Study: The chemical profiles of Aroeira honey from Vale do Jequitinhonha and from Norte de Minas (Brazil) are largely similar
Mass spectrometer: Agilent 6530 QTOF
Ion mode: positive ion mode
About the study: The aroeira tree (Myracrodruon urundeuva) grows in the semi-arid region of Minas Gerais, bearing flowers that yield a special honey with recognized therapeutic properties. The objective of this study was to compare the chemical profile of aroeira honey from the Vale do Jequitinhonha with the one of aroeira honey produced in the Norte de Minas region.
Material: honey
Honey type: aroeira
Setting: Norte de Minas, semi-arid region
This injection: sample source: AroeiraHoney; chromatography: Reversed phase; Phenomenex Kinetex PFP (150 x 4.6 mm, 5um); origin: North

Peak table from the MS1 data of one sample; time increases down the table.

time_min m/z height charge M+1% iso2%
10.39 273.127 1.3e3 - - -
10.39 144.080 2.1e3 - - -
10.39 161.060 1.1e3 - - -
10.39 316.138 1.0e3 - - -
10.40 269.132 1.2e3 - - -
10.40 141.960 1.1e3 - - -
10.41 309.100 2.2e3 - - -
10.41 257.137 1.2e3 - - -
10.42 189.127 3.4e3 - - -
10.42 119.086 3.3e3 - - -
10.42 207.100 2.9e3 - - -
10.42 165.127 2.4e3 - - -
10.42 185.071 1.7e3 - - -
10.42 293.126 1.2e3 - - -
10.43 120.081 3.7e3 - - -
10.43 121.101 3.2e3 - - -
10.43 105.069 2.3e3 - - -
10.43 147.116 2.0e3 - - -
10.43 351.172 1.7e3 - - -
10.43 162.112 1.0e3 - - -
10.44 284.222 4.0e3 1 25 -
10.44 349.104 2.4e3 - - -
10.44 520.334 1.8e3 - - -
10.44 317.120 1.5e3 - - -
10.44 133.101 1.5e3 - - -
10.44 503.305 1.4e3 - - -
10.44 249.108 1.4e3 - - -
10.44 243.941 1.0e3 - - -
10.44 321.093 1.6e3 - - -
10.44 353.113 1.1e3 - - -
10.45 197.071 2.3e3 - - -
10.45 227.124 2.2e3 - - -
10.45 229.016 1.6e3 - - -
10.45 235.025 1.2e3 - - -
10.45 151.113 1.0e3 - - -
10.46 124.990 1.6e3 - - -
10.46 133.098 1.3e3 - - -
10.46 150.123 1.3e3 - - -
10.46 139.006 1.2e3 - - -
10.46 256.191 1.2e3 - - -
